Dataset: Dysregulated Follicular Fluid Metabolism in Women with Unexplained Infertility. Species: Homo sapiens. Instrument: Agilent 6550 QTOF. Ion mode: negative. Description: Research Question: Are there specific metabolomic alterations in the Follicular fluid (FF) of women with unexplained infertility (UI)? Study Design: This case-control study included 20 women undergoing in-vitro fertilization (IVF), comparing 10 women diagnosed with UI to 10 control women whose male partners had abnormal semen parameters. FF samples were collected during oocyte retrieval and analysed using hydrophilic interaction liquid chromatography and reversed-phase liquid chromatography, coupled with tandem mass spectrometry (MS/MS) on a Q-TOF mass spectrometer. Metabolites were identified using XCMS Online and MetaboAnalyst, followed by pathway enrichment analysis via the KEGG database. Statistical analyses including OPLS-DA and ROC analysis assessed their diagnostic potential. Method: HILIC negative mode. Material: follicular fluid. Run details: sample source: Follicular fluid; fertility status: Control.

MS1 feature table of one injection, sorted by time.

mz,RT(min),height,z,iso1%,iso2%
337.1997,21.51,2.9e4,1,17,-
381.2257,21.51,1.7e4,1,18,-
251.0155,21.51,1.4e4,1,15,-
425.2511,21.51,7.2e3,1,22,-
130.9899,21.51,3.0e3,-,-,-
196.9814,21.51,2.6e3,-,-,-
230.9826,21.51,2.5e3,-,-,-
309.1691,21.59,7.2e4,1,15,-
353.1953,21.59,4.3e4,1,16,7
397.2203,21.59,2.0e4,1,22,-
321.2051,21.59,1.0e4,1,19,-
441.2459,21.59,9.8e3,1,25,-
489.2698,21.59,3.3e3,-,-,-
265.1439,21.60,4.7e5,1,11,4
339.1949,21.60,1.6e5,1,18,-
293.1744,21.60,1.5e5,1,13,4
323.1010,21.60,1.1e4,1,13,-
351.1315,21.60,3.9e3,-,-,-
279.1579,21.60,1.7e3,-,-,-
325.1794,21.70,2.2e5,1,18,5
170.9840,21.70,2.6e3,-,-,-
465.2977,21.74,1.7e4,-,-,-
383.1367,21.74,1.0e4,-,-,-
385.1329,21.74,4.4e3,1,36,-
399.1117,21.74,2.2e3,-,-,-
279.1219,21.74,2.1e3,-,-,-
467.3008,21.74,1.8e3,-,-,-
385.0969,21.79,2.5e3,-,-,-
311.1640,21.81,2.4e5,1,17,4
369.1210,21.88,1.1e4,1,23,40
152.9841,21.88,3.5e3,-,-,-
297.1481,21.92,7.7e4,1,16,5
357.0914,21.92,2.1e3,-,-,-
473.2755,21.97,1.6e4,1,32,6
616.4527,21.97,4.2e3,1,45,-
323.1624,21.97,2.3e3,-,-,-
144.9886,21.97,1.8e3,-,-,-
112.9826,21.98,1.9e4,-,-,-
355.1055,21.98,4.5e3,1,19,-
590.4374,22.00,1.0e4,1,36,11
